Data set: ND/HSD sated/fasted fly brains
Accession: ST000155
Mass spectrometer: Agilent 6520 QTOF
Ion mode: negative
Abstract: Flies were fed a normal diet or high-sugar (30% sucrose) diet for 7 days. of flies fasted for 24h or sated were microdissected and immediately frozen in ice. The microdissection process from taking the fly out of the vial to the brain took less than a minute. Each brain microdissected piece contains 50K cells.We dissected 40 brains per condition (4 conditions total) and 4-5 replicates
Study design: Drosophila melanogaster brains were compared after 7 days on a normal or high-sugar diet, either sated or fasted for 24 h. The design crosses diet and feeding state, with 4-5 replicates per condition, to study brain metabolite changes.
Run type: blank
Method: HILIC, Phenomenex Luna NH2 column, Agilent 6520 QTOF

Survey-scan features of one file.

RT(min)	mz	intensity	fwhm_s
22.55	683.789	8.7e2	37
22.55	381.905	7.1e2	21
22.55	235.918	6.3e2	11
22.57	319.886	6.0e2	19
22.59	212.914	1.2e3	16
22.59	366.887	6.9e2	13
22.60	209.934	6.5e2	37
22.62	285.098	9.6e2	14
22.62	248.970	6.9e2	15
22.62	248.871	6.5e2	6
22.62	376.849	6.3e2	8
22.64	640.783	1.1e3	73
22.64	167.025	6.3e2	40
22.64	555.812	5.6e2	39
22.65	478.837	9.5e2	25
22.65	432.836	8.6e2	4
22.65	191.020	8.5e2	46
22.65	742.758	5.6e2	37
22.67	516.803	9.3e2	16
22.67	174.058	9.0e2	19
22.67	120.038	7.5e2	6
22.67	141.017	7.0e2	55
22.67	175.955	6.7e2	21
22.69	348.858	6.8e2	16
22.69	726.789	6.2e2	32
22.69	362.893	5.8e2	7
22.69	418.855	5.8e2	10
22.70	759.769	8.2e2	94
22.70	491.800	7.4e2	57
22.70	733.767	6.5e2	38
22.70	157.947	6.3e2	28
22.72	314.892	1.0e3	9
22.72	613.780	9.0e2	12
22.72	452.823	6.7e2	10
22.72	408.871	6.4e2	11
22.72	236.911	6.1e2	5
22.72	340.898	6.0e2	19
22.74	390.871	1.0e3	8
22.74	356.849	7.0e2	37
22.74	623.817	6.9e2	15
